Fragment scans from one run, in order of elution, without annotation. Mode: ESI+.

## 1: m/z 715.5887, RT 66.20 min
#m/z|RA
167.2162|1
193.0002|12
211.0235|13
251.1995|4
253.2390|6
355.3534|1
373.2393|59
443.3459|1
445.2368|40
446.4747|2
463.3475|100
464.5138|1
655.8267|1
657.7521|2
658.7356|3
659.7163|3
679.9106|1
696.7798|4
697.8040|14
698.8206|1

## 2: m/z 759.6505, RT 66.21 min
#m/z|RA
184.0374|53
185.0470|2
364.3302|1
461.3713|2
463.4183|3
504.4498|1
524.6443|100
525.4375|4
545.6146|2
601.5992|1
619.7434|1
701.8317|1
702.7473|3
703.8162|2
704.7515|2
715.0000|1
715.7448|2
725.0255|1
741.8790|11
742.8712|19
743.8230|3

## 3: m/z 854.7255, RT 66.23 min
#m/z|RA
184.2191|9
425.5070|2
427.3953|2
434.5112|2
475.4809|6
523.5981|3
547.7026|2
570.7903|1
571.6683|2
597.5196|2
598.6417|5
599.6528|2
601.5868|1
612.6525|4
654.8818|2
669.9045|2
699.7690|100
700.8019|5
712.8162|2
713.8478|35
742.7533|13
745.1926|2
754.7858|2
768.9797|2
770.9133|1
795.7847|6
797.0359|3
798.8617|2
809.3666|1
810.2386|3
811.7710|4
819.0691|2
819.8961|5
836.1890|6
837.0155|26
837.8878|4

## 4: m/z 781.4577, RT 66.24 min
#m/z|RA
277.3107|1
291.3174|2
333.3907|1
339.9991|15
389.4385|38
390.3132|2
407.3950|100
650.8054|2
693.6969|1
694.6984|3
707.6179|1
724.7906|1
725.6274|9
746.8134|1
762.9552|4
764.3082|32

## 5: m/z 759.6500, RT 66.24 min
#m/z|RA
109.0123|6
129.8844|5
170.7917|5
174.9364|5
184.0731|100
185.0771|11
212.1659|5
369.6736|6
485.8565|6
498.2469|6
624.6571|17

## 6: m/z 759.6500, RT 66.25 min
#m/z|RA
184.0596|27
211.2062|3
281.0783|5
282.1498|2
364.4425|4
365.3846|9
393.4792|2
429.4706|8
448.5473|2
489.5909|3
491.5334|2
503.4554|15
506.2451|2
516.6229|2
560.8876|2
585.7616|2
593.5942|2
620.8176|3
625.8143|3
628.9545|3
653.9178|3
668.9082|3
683.9454|2
685.9410|2
699.8718|10
701.6915|41
703.5848|11
713.0122|3
723.8779|14
724.8671|3
726.0403|3
727.1090|4
727.9976|2
740.8602|16
741.9188|100
742.9318|10

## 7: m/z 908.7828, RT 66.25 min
#m/z|RA
210.2239|60
524.7579|96
525.7780|49
538.7024|11
551.6401|31
563.5663|8
577.5785|24
578.6973|15
579.6831|9
589.7238|27
590.6213|7
591.7286|18
602.7071|7
603.7286|8
616.5803|8
617.6160|11
625.7197|10
635.5913|11
684.9198|7
753.8246|40
796.8376|12
808.1865|8
827.8351|7
829.9719|15
833.1475|10
848.7831|9
849.8678|29
851.0099|14
853.0483|12
855.8558|22
857.9615|62
873.1196|22
873.9957|51
890.0084|16
891.0076|100
891.8788|44

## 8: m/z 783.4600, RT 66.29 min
#m/z|RA
238.2721|2
249.2897|2
266.1050|2
267.1948|2
293.3181|3
303.3609|2
338.3988|2
340.1581|15
341.0165|9
342.1595|16
377.4584|2
389.4351|44
391.4451|31
392.3837|4
407.4751|100
409.4928|85
410.2653|3
527.7341|2
531.5021|2
547.5244|2
605.6046|2
629.6977|4
637.0117|2
652.8992|7
670.7225|2
682.7628|3
707.8865|3
723.6735|8
724.5388|6
725.8705|3
726.8951|12
748.7621|3
765.0946|15
766.0237|35
766.6580|44
767.3418|2

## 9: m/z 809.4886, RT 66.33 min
#m/z|RA
184.1060|5
363.3505|8
419.2614|11
459.4422|6
475.5075|5
487.4455|5
524.5522|14
536.6575|5
552.7312|4
603.6830|6
626.5703|5
643.6337|4
664.8510|4
667.7832|5
684.7794|5
685.8633|4
687.6730|13
696.9464|5
697.6492|12
710.6434|9
711.7235|11
724.3390|4
748.9569|6
749.7957|10
750.6073|24
751.9348|7
752.7933|12
753.7115|100
763.8560|5
764.9456|4
765.9347|6
767.7178|4
774.0031|9
790.9016|45
791.9375|75
792.7463|9

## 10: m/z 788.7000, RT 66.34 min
#m/z|RA
184.0651|92
185.0766|6
393.4132|2
478.7140|2
524.5685|3
532.5643|2
549.8347|2
552.8030|3
603.6486|100
604.6926|3
644.7402|2
647.7955|12
676.6709|2
690.6168|2
700.8246|6
701.7949|21
702.6562|2
711.7849|2
712.9303|3
714.9203|3
727.9365|2
728.9597|5
730.8621|3
731.8359|4
732.7135|11
740.8225|2
742.8999|2
747.0688|2
752.9565|4
753.9451|3
755.9664|3
756.9390|3
760.0492|2
769.8636|20
770.8828|57
772.0308|6

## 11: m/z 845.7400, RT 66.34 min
#m/z|RA
184.0756|100
185.0419|21
186.0867|10
533.5665|1
589.6969|2
593.5466|2
607.6007|1
659.7617|7
660.7251|70
661.9444|2
662.8823|1
704.8470|2
727.9966|1
740.9879|1
743.8781|1
771.9949|1
786.0233|2
787.9507|4
789.8016|5
799.9630|1
809.9857|2
814.0028|2
815.8767|2
825.8838|2
827.0355|4
827.9775|52
828.8306|3

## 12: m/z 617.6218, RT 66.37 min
#m/z|RA
137.1245|4
179.1830|5
193.1823|4
197.1656|5
207.1937|4
211.2346|4
225.1897|6
239.2267|4
253.2451|6
267.2700|7
281.2526|8
295.3093|9
305.3125|4
309.3487|8
319.3534|4
323.2840|10
337.3610|9
365.3687|12
393.4258|9
407.4300|14
421.4882|9
435.5353|11
449.4946|10
463.5610|8
491.5420|9
505.6815|7
519.7210|6
533.6868|9
543.5824|5
547.6338|8
559.6905|6
561.6365|11
571.6996|8
581.7481|10
599.7519|100
600.7154|5

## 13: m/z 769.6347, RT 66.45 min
#m/z|RA
400.4456|3
456.4806|4
460.3905|3
475.3129|3
485.5009|3
486.7123|3
513.5372|3
624.8380|10
627.7725|3
628.6381|14
629.7615|3
638.7751|3
641.7231|3
652.8684|11
656.5668|3
657.7091|8
670.7598|3
671.8748|4
693.6948|5
708.8162|4
709.7784|8
710.7113|5
711.7245|12
712.6702|11
713.7139|25
723.8812|6
724.7668|4
725.8153|4
727.9617|3
733.8417|6
734.7802|3
737.7629|3
739.8666|3
750.8158|29
751.8387|100
752.8086|5

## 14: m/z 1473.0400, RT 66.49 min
#m/z|RA
573.6594|15
575.6826|15
576.5754|6
601.7386|39
603.7721|6
630.0707|9
743.6236|10
744.6085|9
843.5995|7
851.6842|17
852.7809|12
853.6660|56
854.6637|44
869.6498|25
870.6265|19
871.5452|75
872.6128|63
873.6802|13
879.5747|73
880.6670|42
881.6418|40
897.7660|100
898.6996|97
899.7010|36
900.6740|32
908.7614|9
913.0720|6
923.9161|6
1207.5063|6
1218.9375|11
1271.0619|7
1399.1741|6
1413.8323|6
1415.2726|13
1439.1179|8
1455.3768|15

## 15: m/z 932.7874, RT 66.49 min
#m/z|RA
339.3795|3
479.5485|3
519.5427|3
549.6204|6
575.5748|4
577.6388|13
587.5836|5
599.7269|6
601.6496|4
603.6440|21
605.7059|5
613.5985|6
615.6519|27
617.6541|4
631.7264|5
633.6688|9
643.7212|4
659.7166|6
755.7411|4
783.9200|3
800.8129|3
851.8517|9
854.0082|3
870.0148|13
872.9880|4
874.0330|3
875.0366|5
879.9138|21
881.8831|100
882.8103|3
897.8522|73
898.9010|8
900.0612|3
914.2968|16
915.0637|41
915.9337|18

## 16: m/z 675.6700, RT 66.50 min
#m/z|RA
151.0300|2
209.2513|2
223.1673|3
265.2512|2
279.2431|4
293.2522|4
307.3077|4
335.3990|3
363.4368|3
364.3677|3
365.3551|4
367.3001|2
377.4569|3
379.4620|3
391.4819|3
447.5220|3
505.6906|5
507.5859|2
562.6685|4
601.8206|3
611.8017|2
615.0594|2
615.7484|4
617.7193|5
618.6156|12
619.6519|64
620.5161|2
629.7908|15
639.8691|10
642.7520|2
643.8600|4
645.5591|5
656.9141|22
657.7869|100
658.7876|14

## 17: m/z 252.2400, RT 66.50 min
#m/z|RA
113.1068|3
138.0630|21
140.1242|20
153.0833|27
153.9579|2
155.1397|4
166.1279|1
180.1305|100
180.8051|3
195.1407|9
234.1984|1

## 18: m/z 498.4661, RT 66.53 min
#m/z|RA
203.2513|9
240.2668|11
357.4311|10
392.6930|12
454.5110|9
479.6704|100
481.4952|25
483.6906|17

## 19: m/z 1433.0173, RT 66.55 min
#m/z|RA
510.1387|17
539.1263|24
547.6201|18
573.6901|25
597.4515|25
658.7430|17
676.5176|24
713.8416|21
735.6412|30
739.8363|23
779.6962|38
800.7847|26
806.7255|19
830.3730|33
840.7207|28
844.8456|20
852.7526|18
857.4913|86
858.7511|37
860.8737|17
865.6927|23
872.6311|28
879.5876|22
886.6406|41
887.8588|21
1144.2153|47
1191.3600|18
1229.1956|18
1230.1320|27
1282.5308|22
1331.5708|40
1335.4969|56
1339.6324|20
1373.1917|40
1383.4910|30
1415.3157|100

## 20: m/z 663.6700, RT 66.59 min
#m/z|RA
352.3865|2
551.3931|17
607.4774|100
608.2238|4
627.8594|2
644.9005|7
645.7946|21
646.7723|7

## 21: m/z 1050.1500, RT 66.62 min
#m/z|RA
268.2997|2
269.3027|2
296.3312|1
297.3342|2
445.3192|2
507.5681|2
524.5766|49
525.5803|100
526.5834|49

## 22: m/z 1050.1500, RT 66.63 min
#m/z|RA
445.3462|2
524.6653|50
525.6582|100
526.6322|47
527.2936|2

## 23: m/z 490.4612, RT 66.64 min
#m/z|RA
166.2119|1
222.2025|3
300.3643|100
301.2337|3
363.4203|1
427.3416|1
432.5054|2
434.5103|1
471.8353|3
472.5768|7
473.3953|10

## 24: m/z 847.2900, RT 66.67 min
#m/z|RA
184.0454|26
185.0660|6
191.0368|6
192.1199|3
207.0626|33
208.0912|15
209.0638|3
221.0962|92
222.1199|35
225.1526|4
239.0489|4
281.0932|35
282.1546|18
295.1509|99
296.1404|49
369.1576|100
370.1486|73
371.1212|2
443.1588|9
444.2549|12
517.0653|5
518.2667|8
573.7266|3
591.1498|7
592.3459|3
661.8790|5
662.7453|5
740.2799|4
784.2521|2
786.8771|3
787.9164|3
788.8792|6
791.9230|3
801.9705|4
829.1444|33
830.1746|55

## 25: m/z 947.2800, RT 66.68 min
#m/z|RA
386.2409|7
505.4538|10
550.7205|15
577.7090|16
603.8660|23
615.7083|9
617.6068|15
619.7695|9
633.7966|9
637.7415|11
663.7628|15
673.8069|8
683.7589|8
727.8586|9
741.7472|12
746.1067|9
777.6671|8
789.1245|9
790.0444|9
848.0553|12
859.8517|15
866.0067|8
871.3357|12
883.9740|40
886.7412|22
888.2448|13
889.0121|28
889.8860|11
891.8834|8
893.9993|12
897.9648|10
911.1290|12
912.0846|26
914.8207|19
929.0066|100
930.0044|77

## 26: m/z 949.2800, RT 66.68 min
#m/z|RA
358.4341|11
366.0345|9
463.5164|9
508.5962|10
522.6632|9
550.7990|20
551.7925|9
577.6713|24
578.7329|9
579.7134|10
580.9255|10
582.5859|12
610.4851|12
643.8854|10
666.8945|9
745.0897|11
786.0929|10
815.0356|12
818.9727|9
864.8114|12
873.1051|24
875.9119|10
881.0138|12
885.8168|35
888.7439|13
889.8221|19
890.7758|23
891.9357|10
892.9658|17
896.0125|9
911.9520|11
912.9900|18
914.0314|41
921.2380|10
930.9904|92
932.0135|100

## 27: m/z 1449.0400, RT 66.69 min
#m/z|RA
573.5044|15
574.6625|18
575.6541|31
576.8903|8
599.5923|9
601.5762|18
603.6261|9
821.6310|15
828.6888|10
829.5886|12
845.5328|17
846.7932|45
847.6412|25
848.5542|29
849.6176|80
850.4556|26
853.6951|34
854.5837|17
855.6748|20
856.7832|13
858.8123|10
859.9762|11
871.6479|52
872.4430|51
873.6265|100
874.6711|71
875.5955|39
876.6505|24
877.5746|12
881.6544|19
899.6367|25
900.7180|32
1166.9768|15
1340.2538|8
1388.7084|8
1389.5320|8

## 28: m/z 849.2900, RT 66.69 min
#m/z|RA
95.0856|6
106.9088|4
135.1168|5
149.0447|79
150.0436|19
151.0414|13
167.0553|29
168.0553|4
184.0734|19
185.0771|4
221.0840|83
222.0842|34
223.0803|21
224.0818|5
225.0427|100
226.0426|36
227.0387|30
228.0412|5
239.0946|53
240.0954|19
241.0916|20
242.0944|4
274.9688|24
281.0511|16
282.0518|12
283.0484|9
285.0074|5
286.0067|5
295.1024|6
299.0611|30
300.0627|27
301.0587|15
302.0608|7
355.0737|5
356.0709|5
771.8275|4

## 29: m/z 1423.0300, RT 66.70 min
#m/z|RA
547.6625|8
548.8612|9
573.7532|17
574.6150|18
575.5999|43
576.6719|13
601.6469|6
602.6379|5
628.7523|5
702.3574|5
776.7793|4
821.6903|30
822.6396|9
827.6233|5
830.8118|5
846.5206|8
847.6947|46
848.5873|55
849.6783|100
850.6980|53
854.6432|4
863.6851|5
873.8339|13
874.9327|11
875.8666|17
876.7239|22
877.7458|7
927.1124|4
967.9758|3
1023.1869|3
1063.1495|5
1095.6096|5
1229.3384|8
1280.0851|4
1365.3296|6
1404.6168|5

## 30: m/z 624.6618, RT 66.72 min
#m/z|RA
352.4190|3
588.7635|100
589.4431|4
590.7777|19
605.7839|8
606.7740|33
607.7504|2

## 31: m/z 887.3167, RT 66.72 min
#m/z|RA
184.2210|9
269.2831|6
490.0264|6
549.7476|10
590.7641|10
604.8009|6
633.7040|9
714.9303|6
742.8082|7
744.0870|7
746.9181|6
759.1156|5
770.0249|7
773.8611|6
774.8922|11
775.9084|5
784.8774|10
800.0477|8
800.8248|5
814.0370|7
827.1458|19
828.2377|12
829.0869|10
829.8872|15
831.9420|18
841.1239|7
842.0377|15
842.9493|6
851.1049|15
851.9983|14
852.8859|9
855.0905|8
856.1338|5
868.9951|100
869.9636|83
870.7181|9

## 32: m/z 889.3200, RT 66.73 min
#m/z|RA
313.2115|10
325.2411|10
348.3810|10
549.6219|10
561.6776|12
575.5914|10
577.6195|42
587.6317|10
589.6129|28
591.6525|14
601.5614|10
607.7883|13
615.7066|16
617.7443|12
632.6124|16
634.9144|10
739.8209|9
771.7296|10
774.7777|12
799.5861|12
801.7227|18
825.9779|21
827.8293|10
828.9569|13
829.9741|22
831.9110|13
833.9688|16
842.8641|10
843.8993|21
852.9120|13
854.0681|14
856.9508|15
857.7706|12
870.9663|87
871.9309|100
872.8545|9

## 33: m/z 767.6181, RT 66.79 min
#m/z|RA
245.1533|5
403.1422|4
457.4383|7
459.3331|8
483.4774|5
513.5316|9
515.4447|6
539.5292|13
581.4366|4
626.7722|4
636.8236|10
637.8541|4
650.8727|15
654.8740|4
655.7644|7
662.8511|5
663.9429|4
678.9152|5
693.2179|8
693.8525|15
704.8972|4
706.9410|6
707.8486|8
708.6942|4
709.7936|15
710.7758|18
711.6721|88
722.0015|5
722.8807|4
723.9803|5
731.1287|4
732.9805|4
739.8217|4
749.0166|32
749.8472|100
750.7968|15

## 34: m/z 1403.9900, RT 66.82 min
#m/z|RA
527.7463|20
605.4934|17
612.8752|24
669.5360|32
762.6625|16
765.6541|69
773.7131|36
775.6350|31
779.9021|17
787.5538|55
796.8060|26
823.8217|25
824.5896|27
855.7524|31
857.6024|45
893.8759|22
929.8201|36
972.0638|29
1008.0392|63
1032.1473|37
1046.1407|23
1096.1134|89
1098.2454|24
1134.9052|31
1137.1609|39
1138.1339|17
1146.2369|29
1148.3292|18
1167.8573|31
1316.4149|16
1333.4615|39
1340.5254|26
1347.4189|28
1368.4823|43
1385.4883|100
1386.4971|44

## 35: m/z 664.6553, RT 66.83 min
#m/z|RA
267.2929|3
298.3295|3
309.3845|4
310.2958|3
337.4137|2
383.4243|3
548.7686|11
552.4297|5
553.4218|10
566.8041|3
567.7689|3
590.8334|3
591.7969|4
606.7661|9
607.6143|3
608.5571|17
609.5183|79
618.9114|3
619.9279|5
620.8928|5
623.5868|6
629.7161|6
630.7123|11
633.7443|3
647.0456|36
647.7897|100
648.7295|19

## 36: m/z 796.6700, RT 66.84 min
#m/z|RA
109.0997|9
136.9812|7
170.7982|6
184.0732|100
220.2542|6
290.8886|6
293.2840|7
294.3167|15
369.9437|7
390.8773|7
403.2028|7
413.4395|7
413.8966|6
464.1159|6
478.9337|7
484.2234|6
553.2692|6
556.3016|7
622.7778|8
644.2560|7
730.4016|7
750.7240|17

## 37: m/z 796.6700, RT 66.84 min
#m/z|RA
184.0148|10
472.5005|3
475.2135|10
476.5020|4
495.4939|7
523.6252|5
550.5565|4
629.7277|5
655.6340|16
656.5098|3
664.9480|3
670.7684|3
679.8953|10
683.7838|4
684.8269|6
698.8599|3
709.7819|12
720.5966|3
736.1506|4
737.0707|6
737.8740|9
738.6935|6
739.6980|6
740.7211|21
743.8644|3
747.6388|4
751.7926|19
752.8876|3
754.7860|4
760.8477|3
763.5723|18
764.7010|3
777.9883|8
778.8693|100
779.8182|13
781.0455|3

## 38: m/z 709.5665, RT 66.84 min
#m/z|RA
127.0753|3
482.4565|2
541.3812|2
542.3835|2
597.4428|15
598.4460|27
653.5048|44
654.5091|100
709.5687|3

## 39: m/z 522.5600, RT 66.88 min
#m/z|RA
272.3654|82
300.3901|85
504.6631|100

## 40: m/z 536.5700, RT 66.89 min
#m/z|RA
200.2049|10
268.3336|7
270.2992|8
280.3109|4
281.0948|11
298.3208|8
492.7284|9
503.1907|20
517.6926|7
518.9765|100
519.7097|7

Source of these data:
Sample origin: Homo sapiens
MS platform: LTQ Orbitrap Velos
Study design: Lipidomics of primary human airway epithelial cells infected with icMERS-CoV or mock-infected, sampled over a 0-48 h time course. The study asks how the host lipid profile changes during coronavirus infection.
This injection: method: lipidomics LC-MS/MS positive mode, HSS T3 column, LTQ Orbitrap Velos; material: primary human airway epithelial cells; treatment: mock infection; time: 36 h
Title: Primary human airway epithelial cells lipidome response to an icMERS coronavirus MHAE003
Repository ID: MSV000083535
